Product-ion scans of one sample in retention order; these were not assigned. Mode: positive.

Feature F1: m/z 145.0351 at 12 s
mzs = [56.965, 62.929, 84.960, 97.008, 102.970, 120.981, 121.966, 122.019];
intensities = [41, 55, 999, 51, 302, 192, 326, 628];

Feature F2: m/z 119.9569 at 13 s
mzs = [59.931, 59.941, 60.077, 61.928, 75.936, 78.931, 84.960, 88.004, 89.002, 96.941, 97.009, 98.007, 101.025, 102.022, 102.091, 102.970, 106.015, 115.964, 116.972, 117.960, 117.970, 119.957];
intensities = [139, 252, 57, 32, 60, 256, 233, 999, 153, 158, 933, 131, 60, 169, 152, 90, 91, 210, 66, 76, 103, 99];

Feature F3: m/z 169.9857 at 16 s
mzs = [74.931, 88.908, 88.953, 96.068, 105.955, 106.905, 106.918, 106.963, 107.960, 109.076, 120.024, 123.965, 124.087, 126.030, 126.955, 128.019, 128.971, 129.020, 129.935, 131.975, 133.967, 141.040, 145.924, 146.982, 147.945, 151.048, 151.938, 152.009, 152.032, 155.975, 165.956];
intensities = [84, 425, 105, 83, 47, 49, 42, 53, 209, 75, 40, 79, 352, 339, 61, 262, 106, 90, 315, 44, 50, 423, 67, 319, 999, 64, 63, 47, 82, 52, 78];

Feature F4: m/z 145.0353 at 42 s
mzs = [56.965, 62.929, 84.960, 97.008, 102.970, 103.956, 120.981, 121.966, 122.019];
intensities = [43, 54, 999, 75, 314, 32, 184, 307, 728];

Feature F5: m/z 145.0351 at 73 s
mzs = [56.965, 62.929, 84.960, 97.008, 102.970, 120.981, 121.966, 122.019, 138.991];
intensities = [43, 54, 999, 48, 315, 185, 298, 610, 31];

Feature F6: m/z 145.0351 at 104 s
mzs = [56.965, 62.929, 84.960, 97.008, 102.970, 120.981, 121.966, 122.019];
intensities = [40, 37, 999, 67, 290, 185, 266, 666];

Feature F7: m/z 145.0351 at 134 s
mzs = [56.965, 62.929, 84.960, 97.008, 102.970, 120.981, 121.966, 122.019];
intensities = [37, 41, 999, 52, 316, 203, 236, 647];

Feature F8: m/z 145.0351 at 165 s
mzs = [56.965, 62.929, 84.960, 97.008, 102.970, 120.981, 121.966, 122.019, 138.992];
intensities = [37, 45, 999, 54, 291, 180, 236, 596, 32];

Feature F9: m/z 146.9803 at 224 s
mzs = [64.928, 84.960, 88.953, 97.007, 105.954, 122.019, 122.969, 123.964, 124.015, 142.025, 146.980];
intensities = [150, 45, 58, 57, 77, 51, 31, 999, 285, 49, 50];

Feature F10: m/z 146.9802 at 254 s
mzs = [64.928, 84.960, 97.008, 105.954, 122.019, 123.964, 124.015, 142.025, 146.981];
intensities = [173, 44, 31, 90, 45, 999, 203, 38, 46];

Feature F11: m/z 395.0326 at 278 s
mzs = [349.028, 367.038, 368.043, 370.027, 385.049, 386.053];
intensities = [54, 599, 36, 108, 999, 56];

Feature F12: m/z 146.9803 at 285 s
mzs = [64.928, 84.960, 105.954, 123.964, 124.015, 142.026, 146.980];
intensities = [180, 40, 84, 999, 190, 33, 46];

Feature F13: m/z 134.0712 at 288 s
mzs = [51.940, 56.965, 57.049, 71.029, 74.938, 80.034, 84.960, 90.001, 91.001, 99.006, 100.006, 134.071];
intensities = [44, 35, 24, 53, 39, 38, 50, 136, 40, 194, 43, 999];

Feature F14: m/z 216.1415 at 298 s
mzs = [58.082, 92.053, 133.927, 151.938, 155.016, 157.026, 176.147, 216.142];
intensities = [42, 205, 61, 246, 51, 196, 98, 999];

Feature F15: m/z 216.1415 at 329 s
mzs = [80.948, 92.053, 151.937, 157.026, 176.146, 216.141];
intensities = [56, 144, 207, 65, 129, 999];

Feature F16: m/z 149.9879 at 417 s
mzs = [67.935, 77.999, 86.007, 87.004, 95.031, 96.009, 99.004, 100.024, 105.003, 105.034, 105.963, 108.056, 109.076, 110.020, 110.084, 113.964, 118.943, 122.019, 125.961, 126.972, 128.019, 131.974, 132.003, 133.076, 140.951, 144.983, 146.030, 146.974];
intensities = [220, 92, 120, 999, 47, 147, 37, 118, 87, 37, 104, 36, 130, 31, 92, 218, 37, 217, 45, 241, 223, 205, 33, 36, 167, 130, 44, 31];

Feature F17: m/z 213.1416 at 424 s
mzs = [82.945, 83.086, 84.960, 88.076, 88.953, 90.903, 129.048, 131.930, 145.043, 147.989, 149.940, 167.951, 195.131, 197.109, 213.141];
intensities = [40, 32, 36, 279, 45, 38, 50, 283, 159, 41, 999, 114, 42, 36, 442];

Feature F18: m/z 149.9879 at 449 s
mzs = [67.935, 77.999, 86.006, 86.026, 87.004, 96.009, 100.024, 109.076, 110.020, 110.084, 111.968, 113.964, 122.019, 126.972, 128.019, 131.974, 133.076, 140.951, 144.983];
intensities = [182, 37, 158, 58, 999, 203, 75, 125, 68, 95, 57, 337, 76, 140, 162, 225, 36, 92, 117];

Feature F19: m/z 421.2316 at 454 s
mzs = [84.864, 86.097, 90.977, 129.941, 146.982, 179.841, 184.073, 203.044, 221.055, 256.883, 262.886, 284.945, 321.144, 421.233];
intensities = [29, 61, 29, 26, 412, 29, 63, 53, 128, 29, 33, 31, 333, 999];

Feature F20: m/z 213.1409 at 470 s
mzs = [88.076, 88.952, 90.903, 129.048, 131.930, 145.043, 148.968, 149.941, 167.951, 172.956, 195.132, 213.142];
intensities = [213, 31, 37, 100, 241, 145, 33, 999, 35, 84, 86, 466];

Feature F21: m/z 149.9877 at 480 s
mzs = [67.935, 77.999, 86.007, 87.004, 96.009, 109.076, 110.020, 110.084, 113.964, 126.972, 128.019, 131.974, 133.076, 140.951, 144.983];
intensities = [158, 80, 153, 999, 181, 86, 47, 78, 252, 120, 97, 229, 52, 73, 114];

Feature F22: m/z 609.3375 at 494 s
mzs = [67.004, 184.073, 315.825, 453.387, 609.342];
intensities = [59, 106, 77, 67, 999];

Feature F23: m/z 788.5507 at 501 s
mzs = [86.097, 95.085, 104.107, 125.000, 146.982, 184.073, 185.077, 186.078];
intensities = [256, 33, 32, 68, 134, 999, 107, 50];

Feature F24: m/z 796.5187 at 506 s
mzs = [86.096, 125.000, 146.982, 162.956, 184.073, 185.077, 737.452];
intensities = [292, 52, 79, 142, 999, 80, 38];

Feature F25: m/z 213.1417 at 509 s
mzs = [88.076, 90.903, 129.048, 131.930, 145.043, 149.940, 167.951, 172.956, 195.131, 213.142];
intensities = [217, 119, 105, 288, 153, 999, 90, 44, 38, 457];

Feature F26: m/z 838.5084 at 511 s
mzs = [50.899, 79.009, 86.097, 146.982, 184.074, 185.077, 186.794, 597.483, 654.617, 780.547];
intensities = [39, 51, 519, 738, 999, 79, 51, 61, 61, 96];

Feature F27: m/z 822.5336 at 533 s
mzs = [58.061, 86.096, 125.000, 127.165, 146.982, 184.073, 185.076, 472.000];
intensities = [31, 512, 61, 42, 186, 999, 66, 40];

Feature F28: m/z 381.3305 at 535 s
mzs = [91.128, 129.048, 145.043, 151.920, 177.144, 229.264, 320.833, 337.168, 370.891, 381.330];
intensities = [42, 239, 211, 52, 57, 49, 52, 59, 61, 999];

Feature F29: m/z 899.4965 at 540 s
mzs = [86.092, 86.097, 90.941, 109.926, 136.964, 146.982, 184.073, 207.019, 218.983, 281.012, 282.015, 297.006, 311.993, 315.017, 325.001];
intensities = [83, 431, 70, 67, 58, 361, 404, 65, 87, 270, 77, 171, 128, 391, 999];

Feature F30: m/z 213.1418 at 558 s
mzs = [51.003, 64.054, 81.043, 88.076, 103.967, 128.128, 129.048, 131.929, 145.043, 148.944, 149.940, 172.956, 195.130, 196.923, 213.142];
intensities = [40, 53, 47, 471, 53, 70, 262, 130, 271, 70, 787, 87, 136, 66, 999];

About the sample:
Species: Homo sapiens
Mass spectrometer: Q Exactive
Extract: 80% ethanol
Material: serum (NIST SRM 1950)
Method: Kinetex 1.7 um C18
Dose: dilution factor 625
Data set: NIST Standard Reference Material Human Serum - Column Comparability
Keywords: GNPS, NIST, Serum, Chromatography
